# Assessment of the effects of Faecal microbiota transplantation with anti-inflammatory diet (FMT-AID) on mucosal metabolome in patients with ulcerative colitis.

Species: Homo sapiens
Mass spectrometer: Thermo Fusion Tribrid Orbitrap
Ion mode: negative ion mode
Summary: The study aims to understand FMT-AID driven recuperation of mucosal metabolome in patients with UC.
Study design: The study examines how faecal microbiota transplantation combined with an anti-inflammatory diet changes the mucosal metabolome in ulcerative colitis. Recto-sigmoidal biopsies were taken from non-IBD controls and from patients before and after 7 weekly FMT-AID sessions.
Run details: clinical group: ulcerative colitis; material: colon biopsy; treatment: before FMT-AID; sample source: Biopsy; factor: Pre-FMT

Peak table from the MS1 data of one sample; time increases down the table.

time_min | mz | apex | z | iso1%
2.33 | 480.067 | 7.1e3 | - | -
2.33 | 181.947 | 6.7e3 | - | -
2.33 | 252.997 | 5.9e3 | - | -
2.35 | 199.981 | 2.1e4 | - | -
2.35 | 250.979 | 2.0e4 | - | -
2.35 | 175.061 | 1.1e4 | - | -
2.35 | 386.034 | 1.0e4 | - | -
2.35 | 382.101 | 8.2e3 | - | -
2.38 | 191.946 | 3.3e4 | - | -
2.38 | 90.995 | 2.7e4 | - | -
2.38 | 252.916 | 9.4e3 | - | -
2.38 | 206.049 | 8.7e3 | - | -
2.41 | 129.976 | 4.2e4 | - | -
2.41 | 259.934 | 1.1e4 | - | -
2.41 | 107.016 | 9.4e3 | - | -
2.41 | 163.897 | 7.6e3 | - | -
2.44 | 175.025 | 6.1e4 | - | -
2.44 | 180.067 | 5.7e4 | - | -
2.44 | 310.025 | 1.6e4 | - | -
2.44 | 313.092 | 1.0e4 | - | -
2.44 | 157.014 | 9.4e3 | - | -
2.44 | 144.030 | 9.1e3 | - | -
2.44 | 360.153 | 8.9e3 | - | -
2.44 | 419.100 | 6.5e3 | - | -
2.44 | 360.128 | 5.5e3 | - | -
2.47 | 316.041 | 2.5e4 | - | -
2.47 | 159.894 | 1.3e4 | - | -
2.47 | 324.989 | 1.2e4 | - | -
2.47 | 90.997 | 9.3e3 | - | -
2.47 | 356.121 | 8.5e3 | - | -
2.47 | 182.046 | 6.8e3 | - | -
2.47 | 364.067 | 6.7e3 | - | -
2.50 | 88.040 | 4.4e4 | - | -
2.50 | 197.032 | 2.3e4 | - | -
2.50 | 266.090 | 1.9e4 | - | -
2.50 | 242.176 | 1.0e4 | - | -
2.50 | 123.946 | 9.5e3 | - | -
2.50 | 327.997 | 8.3e3 | - | -
2.50 | 202.109 | 8.1e3 | - | -
2.50 | 342.106 | 7.9e3 | - | -
2.50 | 106.023 | 7.8e3 | - | -
2.50 | 486.084 | 7.6e3 | - | -
2.50 | 165.019 | 6.6e3 | - | -
2.50 | 497.102 | 6.4e3 | - | -
2.50 | 155.071 | 5.5e3 | - | -
2.53 | 189.040 | 6.6e4 | - | -
2.53 | 198.038 | 2.7e4 | - | -
2.53 | 411.012 | 1.2e4 | - | -
2.53 | 260.009 | 1.1e4 | - | -
2.53 | 248.910 | 7.5e3 | - | -
2.53 | 196.885 | 6.6e3 | - | -
2.56 | 72.993 | 5.4e4 | - | -
2.56 | 374.121 | 4.6e4 | 1 | 16
2.56 | 418.097 | 4.2e4 | - | -
2.56 | 118.998 | 1.7e4 | - | -
2.56 | 576.106 | 1.6e4 | - | -
2.59 | 88.988 | 8.9e4 | - | -
2.59 | 360.998 | 7.7e4 | - | -
2.59 | 333.094 | 6.6e4 | 1 | 17
2.59 | 359.073 | 6.0e4 | 1 | 12
2.59 | 387.985 | 5.1e4 | - | -
2.59 | 341.039 | 4.4e4 | - | -
2.59 | 379.037 | 4.3e4 | - | -
2.59 | 511.143 | 4.3e4 | - | -
2.59 | 319.078 | 4.3e4 | - | -
2.59 | 275.010 | 3.9e4 | - | -
2.59 | 89.015 | 1.6e4 | - | -
2.59 | 455.972 | 1.4e4 | - | -
2.59 | 290.065 | 1.4e4 | - | -
2.59 | 342.987 | 1.3e4 | - | -
2.59 | 200.056 | 1.3e4 | - | -
2.59 | 307.055 | 1.2e4 | - | -
2.59 | 244.060 | 1.0e4 | - | -
2.59 | 116.915 | 8.3e3 | - | -
2.59 | 342.997 | 8.0e3 | - | -
2.59 | 228.124 | 7.9e3 | - | -
2.59 | 284.026 | 7.7e3 | - | -
2.59 | 75.002 | 6.7e3 | - | -
2.62 | 357.055 | 5.5e4 | - | -
2.62 | 341.030 | 4.4e4 | - | -
2.62 | 302.045 | 3.7e4 | - | -
2.62 | 321.015 | 3.1e4 | - | -
2.62 | 331.079 | 1.3e4 | - | -
2.62 | 352.114 | 1.2e4 | - | -
2.62 | 389.003 | 1.1e4 | - | -
2.62 | 243.070 | 1.0e4 | - | -
2.62 | 373.020 | 9.0e3 | - | -
2.62 | 437.967 | 9.0e3 | - | -
2.62 | 333.058 | 8.7e3 | - | -
2.62 | 326.972 | 7.0e3 | - | -
2.62 | 526.154 | 6.3e3 | - | -
2.62 | 90.908 | 5.4e3 | - | -
2.65 | 91.013 | 4.6e4 | - | -
2.65 | 110.025 | 1.6e4 | - | -
2.65 | 278.018 | 1.6e4 | - | -
2.65 | 276.018 | 1.2e4 | - | -
2.65 | 370.996 | 1.1e4 | - | -
2.65 | 289.078 | 9.2e3 | - | -
2.65 | 163.061 | 8.3e3 | - | -
2.65 | 289.120 | 8.1e3 | - | -
2.65 | 132.075 | 6.5e3 | - | -
2.65 | 159.011 | 6.2e3 | - | -
2.68 | 184.986 | 1.7e4 | - | -
2.68 | 154.975 | 1.4e4 | - | -
2.68 | 219.078 | 1.1e4 | - | -
2.68 | 512.147 | 7.5e3 | - | -
2.68 | 75.016 | 7.3e3 | - | -
2.71 | 75.010 | 7.9e3 | - | -
2.71 | 178.018 | 6.4e3 | - | -
2.71 | 252.904 | 6.3e3 | - | -
2.74 | 164.947 | 5.1e4 | - | -
2.74 | 243.947 | 9.5e3 | - | -
2.74 | 238.932 | 5.2e3 | - | -
2.74 | 194.046 | 5.2e3 | - | -
2.77 | 98.956 | 2.9e4 | - | -
2.77 | 291.865 | 1.1e4 | - | -
2.77 | 237.930 | 9.7e3 | - | -
2.77 | 325.901 | 5.9e3 | - | -
2.80 | 196.941 | 8.1e3 | - | -
2.80 | 112.972 | 5.8e3 | - | -
2.83 | 90.994 | 4.2e4 | - | -
2.83 | 241.883 | 2.6e4 | - | -
2.83 | 129.936 | 2.4e4 | - | -
2.83 | 267.064 | 1.7e4 | - | -
2.83 | 203.936 | 9.0e3 | - | -
2.83 | 342.120 | 8.4e3 | - | -
2.83 | 134.865 | 8.2e3 | - | -
2.83 | 320.887 | 8.0e3 | - | -
2.83 | 291.875 | 7.9e3 | - | -
2.83 | 133.923 | 7.6e3 | - | -
2.83 | 169.087 | 7.4e3 | - | -
2.83 | 75.001 | 7.2e3 | - | -
2.83 | 201.906 | 6.6e3 | - | -
2.86 | 237.092 | 1.8e4 | - | -
2.86 | 248.919 | 1.2e4 | - | -
2.86 | 100.004 | 8.0e3 | - | -
2.86 | 309.857 | 7.8e3 | - | -
2.86 | 424.818 | 7.4e3 | - | -
2.86 | 159.103 | 6.8e3 | - | -
2.86 | 98.964 | 6.7e3 | - | -
2.86 | 222.985 | 6.2e3 | - | -
2.89 | 173.926 | 3.7e4 | - | -
2.89 | 146.923 | 2.9e4 | - | -
2.89 | 166.015 | 2.3e4 | - | -
2.89 | 173.007 | 2.2e4 | - | -
2.89 | 88.012 | 1.2e4 | - | -
2.89 | 91.235 | 1.1e4 | - | -
2.89 | 90.773 | 1.0e4 | - | -
2.89 | 158.893 | 9.1e3 | - | -
2.89 | 233.911 | 7.6e3 | - | -
2.89 | 102.933 | 7.3e3 | - | -
2.89 | 197.940 | 7.3e3 | - | -
2.92 | 303.084 | 3.8e4 | - | -
2.92 | 285.073 | 1.2e4 | - | -
2.92 | 400.020 | 9.8e3 | - | -
2.92 | 379.051 | 7.8e3 | - | -
2.92 | 268.868 | 6.7e3 | - | -
2.92 | 277.877 | 6.4e3 | - | -
2.95 | 91.013 | 4.4e4 | - | -
2.95 | 171.027 | 2.9e4 | - | -
2.95 | 267.025 | 1.4e4 | - | -
2.95 | 418.060 | 1.4e4 | - | -
2.95 | 229.083 | 1.3e4 | - | -
2.95 | 380.061 | 9.4e3 | - | -
2.95 | 327.029 | 7.9e3 | - | -
2.95 | 188.018 | 7.7e3 | - | -
2.95 | 618.190 | 6.4e3 | - | -
2.95 | 174.926 | 5.7e3 | - | -
2.98 | 267.120 | 2.2e4 | - | -
2.98 | 313.079 | 2.2e4 | - | -
2.98 | 232.998 | 1.2e4 | - | -
2.98 | 422.087 | 8.0e3 | - | -
2.98 | 325.066 | 7.0e3 | - | -
3.01 | 403.049 | 8.3e4 | 1 | 16
3.01 | 350.072 | 7.7e4 | 1 | 13
3.01 | 173.538 | 3.6e4 | - | -
3.01 | 550.165 | 3.2e4 | - | -
3.01 | 385.009 | 3.0e4 | - | -
3.01 | 465.019 | 3.0e4 | - | -
3.01 | 267.084 | 2.7e4 | - | -
3.01 | 267.082 | 2.3e4 | - | -
3.01 | 318.061 | 2.0e4 | - | -
3.01 | 406.991 | 1.7e4 | - | -
3.01 | 412.043 | 1.7e4 | - | -
3.01 | 345.080 | 1.3e4 | - | -
3.01 | 371.121 | 1.2e4 | - | -
3.01 | 387.032 | 1.2e4 | - | -
3.01 | 380.052 | 1.1e4 | - | -
3.01 | 267.086 | 1.0e4 | - | -
3.01 | 596.171 | 8.6e3 | - | -
3.01 | 480.030 | 7.4e3 | - | -
3.01 | 121.944 | 6.6e3 | - | -
3.01 | 379.087 | 6.5e3 | - | -
3.01 | 385.874 | 6.3e3 | - | -
3.04 | 411.996 | 9.4e4 | 1 | 11
3.04 | 397.032 | 9.3e4 | 1 | 14
3.04 | 268.071 | 8.0e4 | - | -
3.04 | 328.090 | 5.9e4 | - | -
3.04 | 557.137 | 3.9e4 | 1 | 24
3.04 | 479.984 | 2.4e4 | - | -
3.04 | 461.979 | 2.2e4 | - | -
3.04 | 471.036 | 2.1e4 | - | -
3.04 | 343.090 | 2.0e4 | - | -
3.04 | 76.012 | 1.8e4 | - | -
3.04 | 352.051 | 1.7e4 | - | -
3.04 | 427.007 | 1.7e4 | - | -
3.04 | 357.105 | 1.6e4 | - | -
3.04 | 366.999 | 1.5e4 | - | -
3.04 | 216.034 | 1.5e4 | - | -
3.04 | 572.147 | 1.4e4 | - | -
3.04 | 533.006 | 1.2e4 | - | -
3.04 | 625.124 | 1.2e4 | - | -
3.04 | 234.977 | 9.4e3 | - | -
3.04 | 66.768 | 8.9e3 | - | -
3.04 | 259.044 | 8.7e3 | - | -
3.04 | 619.107 | 8.5e3 | - | -
3.04 | 541.954 | 7.9e3 | - | -
3.04 | 336.059 | 7.7e3 | - | -
3.04 | 529.966 | 7.7e3 | - | -
3.06 | 365.041 | 4.9e4 | 1 | 14
3.06 | 365.051 | 4.4e4 | - | -
3.06 | 90.994 | 4.0e4 | - | -
3.06 | 325.032 | 3.2e4 | - | -
3.06 | 415.004 | 1.4e4 | - | -
3.06 | 501.966 | 1.2e4 | - | -
3.06 | 283.082 | 1.0e4 | - | -
3.06 | 232.029 | 6.9e3 | - | -
3.06 | 201.906 | 6.7e3 | - | -
3.06 | 410.001 | 6.6e3 | - | -
3.06 | 409.980 | 6.6e3 | - | -
3.06 | 66.769 | 5.1e3 | - | -
3.09 | 387.023 | 2.3e4 | - | -
3.09 | 297.032 | 1.1e4 | - | -
3.09 | 393.020 | 9.0e3 | - | -
3.09 | 167.021 | 8.4e3 | - | -
3.12 | 154.975 | 1.4e4 | - | -
3.12 | 95.025 | 9.3e3 | - | -
3.12 | 399.010 | 7.7e3 | - | -
3.12 | 75.010 | 7.4e3 | - | -
3.12 | 102.949 | 6.9e3 | - | -
3.12 | 155.010 | 6.8e3 | - | -
3.15 | 205.936 | 2.2e4 | - | -
3.15 | 359.871 | 9.4e3 | - | -
3.15 | 240.081 | 8.9e3 | - | -
3.15 | 143.935 | 8.9e3 | - | -
3.15 | 144.030 | 5.9e3 | - | -
3.15 | 291.875 | 5.8e3 | - | -
3.18 | 99.045 | 1.4e4 | - | -
3.18 | 208.934 | 1.3e4 | - | -
3.18 | 88.004 | 1.2e4 | - | -
3.18 | 262.912 | 7.5e3 | - | -
3.18 | 75.010 | 6.5e3 | - | -
3.21 | 198.936 | 5.9e4 | - | -
3.21 | 369.000 | 5.0e4 | - | -
3.21 | 361.091 | 4.6e4 | - | -
3.21 | 257.078 | 2.8e4 | - | -
3.21 | 378.081 | 2.5e4 | - | -
3.21 | 339.992 | 2.1e4 | - | -
3.21 | 89.026 | 1.7e4 | - | -
3.21 | 351.062 | 1.3e4 | - | -
3.21 | 101.941 | 1.3e4 | - | -
3.21 | 127.004 | 7.8e3 | - | -
3.21 | 161.936 | 7.8e3 | - | -
3.21 | 112.988 | 7.6e3 | - | -
3.21 | 223.046 | 6.8e3 | - | -
3.21 | 238.870 | 6.1e3 | - | -
3.24 | 303.914 | 4.5e4 | - | -
3.24 | 360.971 | 3.0e4 | - | -
3.24 | 664.057 | 2.9e4 | 1 | 34
3.24 | 142.996 | 2.8e4 | - | -
3.24 | 162.893 | 2.1e4 | - | -
3.24 | 286.025 | 1.4e4 | - | -
3.24 | 190.888 | 1.3e4 | - | -
3.24 | 356.831 | 1.1e4 | - | -
3.24 | 328.904 | 9.7e3 | - | -
3.24 | 208.932 | 9.4e3 | - | -
3.24 | 170.941 | 9.3e3 | - | -
3.24 | 161.894 | 8.7e3 | - | -
3.24 | 146.046 | 8.3e3 | - | -
3.24 | 555.127 | 7.9e3 | - | -
3.24 | 433.872 | 7.1e3 | - | -
3.24 | 231.099 | 6.9e3 | - | -
3.24 | 173.118 | 6.8e3 | - | -
3.27 | 655.109 | 2.9e4 | 1 | 24
3.27 | 649.092 | 2.2e4 | - | -
3.27 | 67.905 | 2.0e4 | - | -
3.27 | 199.072 | 1.8e4 | - | -
3.27 | 322.115 | 1.6e4 | - | -
3.27 | 163.941 | 1.4e4 | - | -
3.27 | 236.927 | 1.4e4 | - | -
3.27 | 671.074 | 1.3e4 | - | -
3.27 | 306.077 | 1.2e4 | - | -
3.27 | 254.917 | 1.0e4 | - | -
3.27 | 677.091 | 9.0e3 | - | -
3.27 | 187.942 | 7.0e3 | - | -
3.27 | 359.853 | 6.1e3 | - | -
3.27 | 739.062 | 5.9e3 | - | -
3.30 | 365.884 | 2.3e4 | - | -
3.30 | 209.927 | 1.3e4 | - | -
3.30 | 171.947 | 9.8e3 | - | -
3.30 | 240.903 | 7.1e3 | - | -
3.33 | 146.923 | 2.7e4 | - | -
3.33 | 179.936 | 2.1e4 | - | -
3.33 | 184.098 | 7.8e3 | - | -
3.33 | 265.851 | 7.7e3 | - | -
3.33 | 176.952 | 6.8e3 | - | -
3.36 | 404.179 | 3.6e4 | - | -
3.36 | 91.013 | 3.2e4 | - | -
3.36 | 236.930 | 2.5e4 | - | -
3.36 | 352.854 | 1.9e4 | - | -
3.36 | 372.902 | 1.8e4 | - | -
3.36 | 291.884 | 1.3e4 | - | -
3.36 | 153.019 | 1.1e4 | - | -
3.36 | 163.897 | 1.1e4 | - | -
3.36 | 102.933 | 9.5e3 | - | -
3.36 | 233.911 | 8.6e3 | - | -
3.36 | 240.871 | 8.4e3 | - | -
3.36 | 150.983 | 7.2e3 | - | -
3.36 | 231.045 | 7.2e3 | - | -
3.36 | 385.868 | 6.0e3 | - | -
3.39 | 310.931 | 6.0e4 | - | -
3.39 | 218.067 | 1.1e4 | - | -
3.39 | 403.879 | 9.8e3 | - | -
3.39 | 336.891 | 7.5e3 | - | -
3.39 | 316.888 | 7.0e3 | - | -
3.39 | 232.935 | 6.9e3 | - | -
3.39 | 231.871 | 6.8e3 | - | -
3.39 | 134.865 | 6.4e3 | - | -
3.39 | 333.896 | 6.3e3 | - | -
3.39 | 579.027 | 6.0e3 | - | -
3.39 | 280.104 | 5.6e3 | - | -
3.39 | 252.916 | 5.5e3 | - | -
3.39 | 282.036 | 5.4e3 | - | -
3.42 | 257.914 | 2.8e4 | - | -
3.42 | 316.948 | 2.2e4 | - | -
3.42 | 186.929 | 1.9e4 | - | -
3.42 | 261.851 | 1.7e4 | - | -
3.42 | 343.995 | 1.6e4 | - | -
3.42 | 376.086 | 1.1e4 | - | -
3.42 | 299.919 | 9.6e3 | - | -
3.42 | 347.059 | 8.4e3 | - | -
3.42 | 283.913 | 8.3e3 | - | -
3.42 | 420.841 | 8.0e3 | - | -
3.42 | 113.061 | 6.2e3 | - | -
3.42 | 132.075 | 6.1e3 | - | -
3.45 | 233.931 | 3.5e4 | - | -
3.45 | 219.078 | 2.9e4 | - | -
3.45 | 410.032 | 1.6e4 | - | -
3.45 | 377.041 | 1.5e4 | - | -
3.45 | 258.916 | 1.4e4 | - | -
3.45 | 188.888 | 9.7e3 | - | -
3.45 | 164.895 | 9.3e3 | - | -
3.45 | 322.887 | 9.3e3 | - | -
3.45 | 385.874 | 6.9e3 | - | -
3.45 | 169.087 | 6.8e3 | - | -
3.45 | 159.103 | 6.5e3 | - | -
3.45 | 197.082 | 6.0e3 | - | -
3.48 | 248.961 | 5.5e4 | - | -
3.48 | 91.013 | 4.0e4 | - | -
3.48 | 383.114 | 2.3e4 | - | -
3.48 | 204.967 | 1.8e4 | - | -
3.48 | 154.051 | 1.4e4 | - | -
3.48 | 248.900 | 1.4e4 | - | -
3.48 | 132.868 | 1.0e4 | - | -
3.48 | 187.889 | 1.0e4 | - | -
3.48 | 325.901 | 8.4e3 | - | -
3.48 | 237.908 | 8.2e3 | - | -
3.48 | 387.115 | 7.8e3 | - | -
3.48 | 116.932 | 6.5e3 | - | -
3.48 | 229.145 | 6.2e3 | - | -
3.51 | 347.040 | 4.8e4 | - | -
3.51 | 226.918 | 2.8e4 | - | -
3.51 | 378.919 | 2.6e4 | - | -
3.51 | 228.997 | 2.0e4 | - | -
3.51 | 275.919 | 1.7e4 | - | -
3.51 | 404.015 | 1.7e4 | - | -
3.51 | 375.878 | 1.6e4 | - | -
3.51 | 418.980 | 1.4e4 | - | -
3.51 | 202.109 | 1.3e4 | - | -
3.51 | 369.861 | 1.3e4 | - | -
3.51 | 303.009 | 1.0e4 | - | -
3.51 | 446.906 | 1.0e4 | - | -
3.51 | 286.970 | 9.0e3 | - | -
3.51 | 259.934 | 8.4e3 | - | -
3.51 | 384.936 | 7.7e3 | - | -
3.51 | 414.043 | 7.5e3 | - | -
3.51 | 252.904 | 7.2e3 | - | -
3.51 | 309.880 | 6.6e3 | - | -
3.51 | 284.991 | 6.5e3 | - | -
3.54 | 281.027 | 7.6e4 | - | -
3.54 | 305.018 | 3.1e4 | - | -
3.54 | 360.128 | 1.5e4 | - | -
3.54 | 160.893 | 1.3e4 | - | -
3.54 | 425.997 | 1.1e4 | - | -
3.54 | 201.088 | 8.8e3 | - | -
3.54 | 309.857 | 8.2e3 | - | -
3.54 | 286.908 | 7.9e3 | - | -
3.54 | 137.035 | 7.2e3 | - | -
3.54 | 268.869 | 7.1e3 | - | -
3.54 | 443.866 | 6.9e3 | - | -
